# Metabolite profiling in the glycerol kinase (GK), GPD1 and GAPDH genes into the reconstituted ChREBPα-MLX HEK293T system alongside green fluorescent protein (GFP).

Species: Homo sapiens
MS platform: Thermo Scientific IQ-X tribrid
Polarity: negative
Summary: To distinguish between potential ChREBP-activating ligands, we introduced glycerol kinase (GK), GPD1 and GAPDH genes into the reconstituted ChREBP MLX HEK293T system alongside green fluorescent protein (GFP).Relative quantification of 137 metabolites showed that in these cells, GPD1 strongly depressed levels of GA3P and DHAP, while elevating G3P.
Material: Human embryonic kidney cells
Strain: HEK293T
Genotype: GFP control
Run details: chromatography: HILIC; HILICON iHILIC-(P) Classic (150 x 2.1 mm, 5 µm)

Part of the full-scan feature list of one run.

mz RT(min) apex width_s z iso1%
196.895 9.77 1.4e4 5 - -
318.094 9.77 1.4e4 9 - -
129.023 9.80 5.0e4 11 - -
243.062 9.80 4.7e4 9 - -
85.031 9.80 2.5e4 8 - -
172.999 9.80 2.5e4 6 - -
173.016 9.82 4.5e4 6 - -
132.030 9.85 2.7e4 9 - -
166.975 9.87 9.6e4 8 - -
649.100 9.87 7.7e4 9 1 26
306.067 9.87 7.2e4 8 2 21
633.125 9.87 4.3e4 8 1 20
353.004 9.87 2.1e4 8 - -
123.025 9.87 1.8e4 8 - -
173.020 9.87 1.5e4 9 - -
272.089 9.87 1.5e4 8 - -
744.083 9.95 1.4e5 8 1 26
371.538 9.95 1.2e5 9 1 7
372.040 9.95 2.7e4 11 2 31
111.003 9.95 1.9e4 9 - -
191.038 9.95 1.5e4 11 - -
231.000 9.98 1.2e5 8 1 12
217.016 9.98 1.2e5 9 1 8
168.999 9.98 6.8e4 8 - -
114.996 9.98 5.2e4 8 - -
126.989 9.98 4.1e4 8 1 10
95.006 9.98 3.2e4 8 - -
216.020 9.98 3.2e4 8 - -
213.001 9.98 2.3e4 9 - -
255.995 9.98 2.2e4 8 - -
237.984 9.98 1.5e4 8 - -
74.025 10.00 1.3e5 17 - -
191.009 10.00 1.3e5 11 - -
191.027 10.00 1.2e5 11 - -
293.997 10.00 7.6e4 14 - -
405.016 10.00 7.4e4 8 1 30
228.975 10.00 5.1e4 9 - -
111.012 10.00 4.9e4 11 - -
74.994 10.00 3.9e4 8 1 10
372.971 10.00 3.9e4 12 1 15
191.003 10.00 3.7e4 9 - -
465.982 10.00 3.2e4 8 - -
111.004 10.00 3.0e4 8 - -
154.998 10.00 2.8e4 9 - -
273.010 10.00 2.2e4 8 - -
597.042 10.00 1.9e4 6 1 39
243.472 10.00 1.8e4 8 - -
96.977 10.00 1.7e4 14 - -
111.015 10.00 1.7e4 11 - -
421.002 10.00 1.6e4 9 - -
167.991 10.00 1.6e4 8 - -
184.955 10.00 1.4e4 12 - -
275.017 10.05 1.1e5 9 1 7
273.002 10.08 2.8e4 8 - -
535.084 10.10 1.3e5 8 2 44
356.387 10.10 1.9e4 9 3 44
290.968 10.13 5.2e4 8 - -
493.946 10.16 1.7e5 8 2 33
273.465 10.16 1.0e5 8 2 24
252.961 10.16 8.9e4 8 2 15
547.936 10.16 3.9e4 11 1 26
505.432 10.16 3.5e4 8 - -
542.886 10.16 2.3e4 13 1 28
274.464 10.16 1.6e4 8 2 36
240.977 10.16 1.5e4 8 - -
402.995 10.18 1.5e5 9 1 11
111.020 10.18 1.2e5 9 1 4
520.915 10.18 4.3e4 13 1 11
392.903 10.18 4.1e4 8 1 20
564.951 10.18 4.0e4 9 1 33
301.531 10.18 3.7e4 8 - -
90.971 10.18 3.3e4 14 - -
473.474 10.18 2.5e4 8 2 35
554.500 10.18 2.4e4 8 2 45
602.907 10.18 2.1e4 11 1 25
89.021 10.18 1.9e4 14 - -
512.923 10.18 1.8e4 9 2 33
269.950 10.18 1.6e4 8 - -
746.915 10.18 1.5e4 6 2 58
76.970 10.21 8.8e4 13 - -
262.057 10.21 1.4e4 8 - -
175.025 10.23 3.7e4 8 - -
205.035 10.26 7.9e4 9 1 10
89.022 10.29 2.8e4 6 - -
96.977 10.29 2.3e4 22 - -
773.197 10.29 1.4e4 8 1 39
423.125 10.29 1.4e4 6 - -
116.960 10.31 1.3e5 16 - -
133.014 10.31 4.6e4 13 - -
172.958 10.31 2.4e4 13 - -
94.983 10.31 1.8e4 16 - -
117.019 10.34 2.0e5 5 1 10
76.970 10.34 1.3e5 11 - -
303.458 10.34 2.8e4 9 2 30
607.924 10.34 1.9e4 8 - -
585.954 10.34 1.6e4 9 - -
94.984 10.34 1.4e4 11 - -
194.906 10.37 1.5e4 13 - -
161.009 10.39 9.8e4 6 - -
73.029 10.39 4.2e4 8 - -
99.009 10.39 2.5e4 11 - -
338.005 10.39 1.8e4 16 - -
191.011 10.42 5.0e4 25 - -
304.079 10.44 7.1e4 8 1 9
716.940 10.44 3.5e4 11 1 17
286.068 10.44 2.2e4 9 - -
700.963 10.44 1.8e4 11 - -
678.984 10.47 1.8e5 8 1 14
154.999 10.47 7.6e4 11 - -
376.945 10.47 7.0e4 16 1 9
191.009 10.47 5.1e4 22 - -
169.492 10.47 3.9e4 8 2 35
259.022 10.47 3.7e4 9 - -
360.971 10.47 3.5e4 16 1 11
191.006 10.47 2.1e4 17 - -
84.747 10.47 1.9e4 9 - -
360.958 10.47 1.7e4 9 - -
84.748 10.47 1.5e4 11 - -
503.946 10.50 1.6e5 8 1 24
272.973 10.50 7.3e4 8 2 25
421.468 10.50 5.1e4 8 2 26
402.011 10.50 4.3e4 8 1 9
252.469 10.50 3.9e4 8 - -
821.972 10.50 3.0e4 8 1 20
546.952 10.50 2.3e4 8 1 21
281.480 10.50 2.2e4 8 2 22
843.943 10.50 2.1e4 8 1 29
492.962 10.50 2.1e4 5 - -
398.955 10.50 2.0e4 14 - -
519.932 10.50 1.9e4 9 - -
110.036 10.50 1.8e4 9 - -
521.957 10.50 1.7e4 8 1 28
264.975 10.50 1.5e4 8 - -
264.952 10.52 2.0e4 11 - -
247.963 10.52 1.7e4 6 - -
149.987 10.52 1.6e4 8 - -
269.993 10.55 1.6e4 13 1 15
126.056 10.58 2.2e5 11 1 5
82.066 10.58 8.1e4 11 1 5
170.046 10.58 5.8e4 11 1 7
100.040 10.58 5.6e4 71 - -
230.013 10.58 5.4e4 11 1 9
160.044 10.58 4.6e4 11 - -
304.941 10.58 1.4e4 13 - -
96.971 10.58 1.4e4 25 - -
143.916 10.60 1.8e4 11 - -
422.087 10.63 2.0e5 10 1 17
210.540 10.63 2.2e4 8 - -
183.996 10.65 3.9e4 10 - -
89.021 10.65 2.3e4 24 - -
293.997 10.65 1.6e4 24 - -
147.030 10.68 9.5e4 10 1 6
294.993 10.68 5.6e4 24 - -
221.060 10.68 2.1e4 8 - -
129.019 10.71 1.5e5 13 - -
143.035 10.71 3.5e4 129 - -
96.977 10.71 2.6e4 21 - -
372.971 10.73 1.5e4 22 - -
101.024 10.76 1.2e5 11 - -
133.014 10.76 1.1e5 14 1 4
113.024 10.76 4.3e4 62 - -
616.982 10.76 3.6e4 10 1 19
289.010 10.76 2.0e4 10 - -
638.963 10.76 1.6e4 10 - -
654.938 10.76 1.4e4 10 - -
115.004 10.79 5.4e4 16 - -
120.996 10.79 2.2e4 10 - -
601.008 10.79 2.2e4 8 - -
103.999 10.79 1.6e4 66 - -
128.038 10.79 1.4e4 48 - -
131.994 10.81 2.3e4 8 - -
176.843 10.81 1.5e4 24 - -
194.906 10.84 1.4e5 10 - -
134.895 10.84 5.2e4 16 - -
404.131 10.84 3.1e4 8 - -
195.906 10.84 2.4e4 10 - -
272.883 10.84 2.3e4 10 - -
208.934 10.84 1.7e4 6 - -
174.041 10.84 1.6e4 10 - -
136.892 10.84 1.6e4 16 - -
233.030 10.87 3.0e4 8 - -
145.014 10.87 2.9e4 10 - -
126.031 10.89 4.5e4 22 - -
272.992 10.89 3.3e4 11 - -
115.040 10.89 3.1e4 260 - -
132.030 10.89 2.8e4 8 - -
175.036 10.89 2.4e4 8 - -
390.115 10.89 2.0e4 10 - -
191.024 10.89 1.9e4 14 - -
482.038 10.89 1.9e4 8 - -
388.944 10.92 5.8e4 10 1 6
97.029 10.92 2.9e4 252 - -
78.959 10.95 2.2e5 63 - -
442.017 10.95 7.7e4 9 1 11
532.968 10.95 5.6e4 8 2 39
559.938 10.95 4.6e4 11 1 14
581.909 10.95 3.8e4 11 1 30
74.994 10.95 3.6e4 10 - -
90.971 10.95 3.5e4 32 - -
272.472 10.95 3.5e4 8 - -
